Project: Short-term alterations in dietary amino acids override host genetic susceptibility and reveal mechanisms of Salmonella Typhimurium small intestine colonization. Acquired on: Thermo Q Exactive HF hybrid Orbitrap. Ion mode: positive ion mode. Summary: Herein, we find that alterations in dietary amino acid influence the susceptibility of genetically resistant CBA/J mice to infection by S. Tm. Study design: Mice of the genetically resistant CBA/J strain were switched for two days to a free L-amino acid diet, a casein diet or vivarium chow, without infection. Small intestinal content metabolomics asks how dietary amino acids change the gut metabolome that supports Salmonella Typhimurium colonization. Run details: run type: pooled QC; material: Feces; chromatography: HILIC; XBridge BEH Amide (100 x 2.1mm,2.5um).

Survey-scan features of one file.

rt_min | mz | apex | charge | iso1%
5.60 | 433.265 | 4.4e5 | - | -
5.60 | 162.124 | 4.1e5 | - | -
5.62 | 257.147 | 8.7e5 | - | -
5.62 | 140.068 | 1.2e6 | - | -
5.64 | 389.239 | 7.9e5 | 1 | 20
5.64 | 722.311 | 7.7e5 | 1 | 34
5.64 | 213.123 | 4.7e5 | - | -
5.64 | 324.132 | 1.1e6 | 1 | 16
5.64 | 271.105 | 1.0e6 | 1 | 12
5.64 | 257.053 | 9.8e5 | - | -
5.64 | 298.116 | 9.8e5 | 1 | 9
5.65 | 312.132 | 1.4e6 | 1 | 13
5.65 | 106.086 | 8.3e5 | - | -
5.65 | 427.195 | 7.9e5 | 1 | 18
5.65 | 382.245 | 5.5e5 | - | -
5.65 | 274.176 | 1.1e6 | - | -
5.65 | 342.142 | 7.1e5 | 1 | 15
5.65 | 524.248 | 5.3e5 | 1 | 30
5.66 | 262.118 | 4.2e5 | 1 | 17
5.66 | 286.176 | 1.2e6 | - | -
5.66 | 370.174 | 4.3e5 | 1 | 19
5.67 | 204.123 | 1.1e6 | - | -
5.67 | 486.292 | 6.8e5 | - | -
5.67 | 634.211 | 4.3e5 | - | -
5.68 | 233.150 | 3.1e6 | 1 | 11
5.68 | 304.186 | 1.6e6 | 1 | 14
5.68 | 332.218 | 8.4e5 | - | -
5.68 | 373.244 | 4.7e5 | - | -
5.68 | 300.192 | 4.1e5 | - | -
5.68 | 318.148 | 4.1e5 | 1 | 16
5.69 | 403.255 | 8.4e5 | 1 | 17
5.69 | 360.212 | 8.1e5 | 1 | 19
5.69 | 409.244 | 5.6e5 | - | -
5.69 | 162.112 | 1.5e6 | - | -
5.69 | 657.308 | 6.1e5 | 1 | 31
5.69 | 383.229 | 4.6e5 | - | -
5.69 | 291.163 | 4.5e5 | - | -
5.70 | 223.108 | 1.4e6 | 1 | 10
5.70 | 264.134 | 1.2e6 | - | -
5.70 | 345.213 | 7.6e5 | 1 | 16
5.71 | 162.076 | 2.3e6 | 1 | 8
5.71 | 297.144 | 1.1e6 | 1 | 14
5.71 | 184.064 | 7.5e5 | - | -
5.71 | 318.202 | 5.9e5 | 1 | 17
5.71 | 359.228 | 2.8e6 | 1 | 16
5.71 | 170.163 | 2.6e6 | - | -
5.71 | 104.071 | 2.2e6 | - | -
5.71 | 558.186 | 2.0e6 | - | -
5.71 | 286.139 | 1.3e6 | 1 | 13
5.71 | 285.155 | 9.1e5 | 1 | 19
5.71 | 668.433 | 8.5e5 | - | -
5.71 | 535.089 | 8.3e5 | 1 | 27
5.71 | 102.091 | 7.1e5 | - | -
5.71 | 401.239 | 6.0e5 | - | -
5.71 | 281.149 | 4.4e5 | - | -
5.71 | 357.213 | 4.3e5 | 1 | 18
5.72 | 168.066 | 6.1e5 | - | -
5.72 | 87.044 | 5.2e5 | - | -
5.72 | 378.169 | 5.1e5 | 1 | 20
5.72 | 86.060 | 4.9e5 | - | -
5.72 | 615.277 | 2.0e6 | 1 | 40
5.72 | 221.095 | 1.6e6 | 1 | 7
5.72 | 346.197 | 8.4e5 | 1 | 18
5.72 | 440.112 | 7.0e5 | - | -
5.72 | 268.093 | 7.0e5 | - | -
5.72 | 358.197 | 6.2e5 | - | -
5.72 | 227.102 | 4.2e5 | - | -
5.72 | 505.193 | 4.1e5 | - | -
5.73 | 320.145 | 2.5e6 | 1 | 14
5.73 | 316.186 | 1.0e6 | - | -
5.73 | 544.311 | 1.0e6 | 1 | 35
5.73 | 498.288 | 7.9e5 | 1 | 34
5.73 | 130.050 | 7.1e5 | - | -
5.73 | 578.230 | 6.2e5 | - | -
5.73 | 559.190 | 5.4e5 | 1 | 19
5.73 | 344.145 | 4.6e5 | - | -
5.73 | 213.087 | 4.6e5 | - | -
5.73 | 351.176 | 4.4e5 | - | -
5.73 | 266.134 | 4.1e5 | - | -
5.73 | 104.071 | 2.9e6 | 1 | 6
5.73 | 243.134 | 1.6e6 | - | -
5.73 | 208.064 | 9.3e5 | - | -
5.73 | 205.082 | 6.8e5 | - | -
5.73 | 84.045 | 6.2e5 | - | -
5.73 | 249.108 | 4.8e5 | - | -
5.73 | 312.191 | 4.3e5 | - | -
5.73 | 337.171 | 4.1e5 | - | -
5.74 | 261.144 | 3.7e6 | 1 | 11
5.74 | 186.087 | 1.6e6 | 1 | 9
5.74 | 533.325 | 1.1e6 | 1 | 27
5.74 | 260.160 | 9.8e5 | 1 | 18
5.74 | 111.148 | 7.7e5 | - | -
5.74 | 176.128 | 7.3e5 | - | -
5.74 | 264.108 | 6.2e5 | - | -
5.74 | 295.129 | 5.4e5 | - | -
5.74 | 284.124 | 5.0e5 | - | -
5.74 | 310.161 | 4.7e5 | - | -
5.74 | 473.224 | 4.0e5 | - | -
5.74 | 163.116 | 3.6e6 | 1 | 9
5.74 | 384.114 | 2.9e6 | - | -
5.74 | 517.177 | 2.2e6 | 1 | 30
5.74 | 447.208 | 1.1e6 | 1 | 18
5.74 | 514.160 | 9.9e5 | 1 | 26
5.74 | 170.603 | 9.9e5 | - | -
5.74 | 171.737 | 9.2e5 | - | -
5.74 | 356.155 | 9.0e5 | 1 | 20
5.74 | 241.082 | 7.1e5 | - | -
5.74 | 362.155 | 6.1e5 | - | -
5.74 | 170.601 | 4.6e5 | - | -
5.75 | 224.078 | 1.2e6 | 1 | 10
5.75 | 231.097 | 6.4e5 | - | -
5.75 | 155.093 | 4.4e5 | - | -
5.75 | 173.176 | 9.0e5 | - | -
5.75 | 272.143 | 7.9e5 | - | -
5.75 | 190.107 | 7.7e5 | - | -
5.75 | 871.367 | 5.8e5 | 1 | 33
5.75 | 267.134 | 2.8e6 | 1 | 17
5.75 | 661.267 | 5.4e5 | - | -
5.76 | 303.071 | 1.5e6 | - | -
5.76 | 272.160 | 1.2e6 | - | -
5.76 | 92.037 | 6.5e5 | - | -
5.76 | 385.118 | 5.4e5 | - | -
5.76 | 355.161 | 4.1e5 | - | -
5.76 | 241.154 | 2.7e6 | - | -
5.76 | 555.133 | 7.8e5 | 1 | 26
5.76 | 413.123 | 5.2e5 | - | -
5.76 | 416.229 | 4.7e5 | - | -
5.77 | 539.159 | 1.1e6 | 1 | 25
5.77 | 621.327 | 9.6e5 | 1 | 32
5.77 | 245.149 | 4.5e5 | - | -
5.77 | 342.129 | 1.8e6 | 1 | 16
5.77 | 519.115 | 8.5e5 | 1 | 26
5.77 | 276.158 | 8.1e5 | 2 | 34
5.77 | 245.077 | 5.1e5 | - | -
5.78 | 138.055 | 9.4e5 | - | -
5.78 | 310.176 | 8.0e5 | - | -
5.78 | 246.133 | 6.2e5 | - | -
5.78 | 102.128 | 5.1e5 | - | -
5.78 | 325.053 | 4.2e5 | - | -
5.78 | 404.186 | 5.3e5 | - | -
5.78 | 143.081 | 5.1e5 | - | -
5.79 | 279.134 | 1.2e6 | 1 | 21
5.80 | 74.096 | 3.7e6 | - | -
5.80 | 209.103 | 5.5e5 | - | -
5.80 | 150.058 | 1.1e6 | - | -
5.80 | 122.071 | 8.5e5 | - | -
5.81 | 147.121 | 5.0e5 | - | -
5.83 | 122.071 | 1.1e6 | - | -
5.83 | 402.160 | 1.5e6 | - | -
5.83 | 209.103 | 1.4e6 | 1 | 10
5.84 | 74.096 | 3.7e6 | - | -
5.84 | 423.090 | 1.0e6 | 1 | 16
5.84 | 146.129 | 5.2e5 | 1 | 7
5.85 | 407.116 | 2.2e6 | 1 | 15
5.85 | 221.092 | 4.6e5 | - | -
5.90 | 700.333 | 4.5e5 | 1 | 32
5.92 | 696.381 | 1.6e6 | - | -
5.93 | 228.146 | 1.7e6 | 1 | 11
5.93 | 233.150 | 7.3e5 | - | -
5.94 | 104.071 | 4.5e5 | - | -
5.94 | 486.292 | 6.1e5 | 1 | 21
5.95 | 168.066 | 7.4e5 | - | -
5.95 | 74.096 | 3.2e6 | - | -
5.96 | 126.136 | 1.7e6 | - | -
5.96 | 508.274 | 5.1e5 | - | -
5.96 | 86.060 | 5.7e5 | - | -
5.96 | 211.105 | 5.0e5 | - | -
5.97 | 468.243 | 4.2e5 | - | -
5.98 | 126.136 | 3.7e6 | - | -
5.98 | 147.044 | 1.3e6 | - | -
5.98 | 688.387 | 6.1e5 | 1 | 33
5.99 | 189.123 | 1.9e6 | 1 | 10
5.99 | 223.108 | 9.7e5 | 1 | 12
6.00 | 434.189 | 6.1e5 | 1 | 19
6.00 | 512.269 | 6.0e5 | - | -
6.00 | 708.428 | 5.4e5 | - | -
6.00 | 182.076 | 5.1e5 | - | -
6.01 | 147.044 | 2.5e6 | - | -
6.01 | 204.063 | 1.1e6 | - | -
6.02 | 490.287 | 6.0e5 | 1 | 28
6.02 | 788.429 | 5.4e5 | 1 | 51
6.02 | 810.411 | 5.2e5 | - | -
6.02 | 260.160 | 1.6e6 | - | -
6.02 | 160.097 | 4.6e5 | - | -
6.03 | 95.049 | 1.1e6 | 1 | 9
6.03 | 213.123 | 6.5e5 | - | -
6.03 | 147.044 | 2.7e6 | 1 | 11
6.03 | 363.155 | 4.8e5 | - | -
6.03 | 230.125 | 7.5e5 | - | -
6.03 | 224.139 | 4.5e5 | - | -
6.03 | 331.197 | 4.3e5 | - | -
6.04 | 119.049 | 2.8e6 | - | -
6.04 | 91.055 | 1.7e6 | 1 | 9
6.04 | 349.139 | 5.9e5 | 1 | 21
6.04 | 663.898 | 5.3e5 | 2 | 79
6.04 | 363.169 | 4.1e5 | - | -
6.04 | 306.145 | 7.9e5 | 1 | 18
6.05 | 138.103 | 1.1e6 | - | -
6.06 | 255.097 | 7.0e5 | 1 | 14
6.06 | 859.425 | 6.1e5 | 1 | 50
